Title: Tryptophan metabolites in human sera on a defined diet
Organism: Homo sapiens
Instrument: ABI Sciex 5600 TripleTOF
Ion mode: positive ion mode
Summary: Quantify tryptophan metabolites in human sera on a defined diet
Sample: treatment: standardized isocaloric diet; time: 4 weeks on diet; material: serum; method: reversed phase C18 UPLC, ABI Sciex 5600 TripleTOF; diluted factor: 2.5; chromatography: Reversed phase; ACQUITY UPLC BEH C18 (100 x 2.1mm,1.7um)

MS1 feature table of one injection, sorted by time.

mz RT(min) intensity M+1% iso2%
154.981 2.76 1.3e2 - -
163.091 2.76 1.2e2 - -
157.100 2.76 1.1e2 - -
253.207 2.76 1.0e2 - -
109.038 2.76 9.4e1 - -
327.116 2.76 8.8e1 - -
174.130 2.76 8.2e1 - -
213.143 2.76 8.1e1 - -
182.100 2.76 7.7e1 - -
143.949 2.76 7.5e1 - -
135.092 2.76 7.2e1 - -
104.017 2.76 7.0e1 - -
371.355 2.76 6.7e1 - -
85.948 2.76 6.4e1 - -
181.068 2.76 5.6e1 - -
243.992 2.76 4.9e1 - -
144.994 2.76 4.6e1 - -
68.998 2.80 4.2e1 - -
152.085 2.84 4.9e2 - -
121.042 2.84 1.4e2 - -
258.915 2.84 1.2e2 - -
180.084 2.84 7.4e1 - -
131.130 2.84 6.3e1 - -
156.080 2.84 6.0e1 - -
160.978 2.84 6.0e1 - -
99.088 2.84 5.2e1 - -
145.115 2.84 5.0e1 - -
199.170 2.88 6.6e2 - -
221.154 2.88 3.9e2 - -
146.131 2.88 2.2e2 - -
335.165 2.88 1.6e2 - -
161.028 2.88 1.5e2 - -
212.090 2.88 1.4e2 - -
111.973 2.88 6.1e1 - -
167.124 2.88 4.7e1 - -
141.005 2.92 1.1e2 - -
119.098 2.92 6.2e1 - -
341.133 2.95 2.2e2 - -
197.932 2.95 1.1e2 - -
140.000 2.95 1.1e2 - -
172.149 2.95 8.2e1 - -
138.068 2.95 7.7e1 - -
465.503 2.99 2.7e2 - -
184.116 2.99 1.8e2 - -
371.361 2.99 1.2e2 - -
168.082 2.99 1.1e2 - -
381.324 2.99 1.0e2 - -
194.104 2.99 9.9e1 - -
121.113 2.99 9.6e1 - -
91.061 3.03 3.9e2 - -
160.092 3.03 3.7e2 - -
171.080 3.03 2.3e2 - -
161.110 3.03 6.1e1 - -
130.097 3.07 5.0e2 - -
84.087 3.07 2.0e2 - -
157.112 3.07 1.4e2 - -
190.952 3.11 3.8e2 - -
111.101 3.11 3.4e2 - -
225.098 3.11 2.9e2 - -
275.919 3.11 2.7e2 - -
227.129 3.11 2.2e2 - -
195.141 3.11 2.1e2 - -
102.100 3.11 1.9e2 - -
234.008 3.11 1.8e2 - -
202.130 3.11 1.8e2 - -
113.071 3.11 1.8e2 - -
270.310 3.11 1.2e2 - -
342.138 3.11 1.2e2 - -
143.095 3.11 1.1e2 - -
217.880 3.11 9.5e1 - -
102.021 3.11 8.8e1 - -
182.980 3.11 8.7e1 - -
224.093 3.11 8.2e1 - -
153.081 3.11 6.8e1 - -
138.988 3.11 5.6e1 - -
181.103 3.15 9.0e1 - -
114.066 3.15 6.1e1 - -
130.019 3.15 5.8e1 - -
158.097 3.18 4.5e2 - -
236.966 3.18 4.3e2 - -
149.106 3.18 3.6e2 - -
112.086 3.18 2.9e2 - -
142.099 3.18 2.2e2 - -
182.099 3.18 1.7e2 - -
140.999 3.18 1.7e2 - -
327.115 3.18 1.6e2 - -
140.085 3.18 1.6e2 - -
187.112 3.18 1.5e2 - -
101.949 3.18 1.5e2 - -
115.049 3.18 1.3e2 - -
108.053 3.18 1.0e2 - -
183.128 3.18 7.8e1 - -
82.020 3.18 6.5e1 - -
185.100 3.22 4.6e2 - -
121.075 3.22 1.3e2 - -
70.070 3.22 1.2e2 - -
137.073 3.26 6.6e2 - -
197.148 3.26 4.3e2 - -
141.972 3.26 4.1e2 - -
208.966 3.26 4.1e2 - -
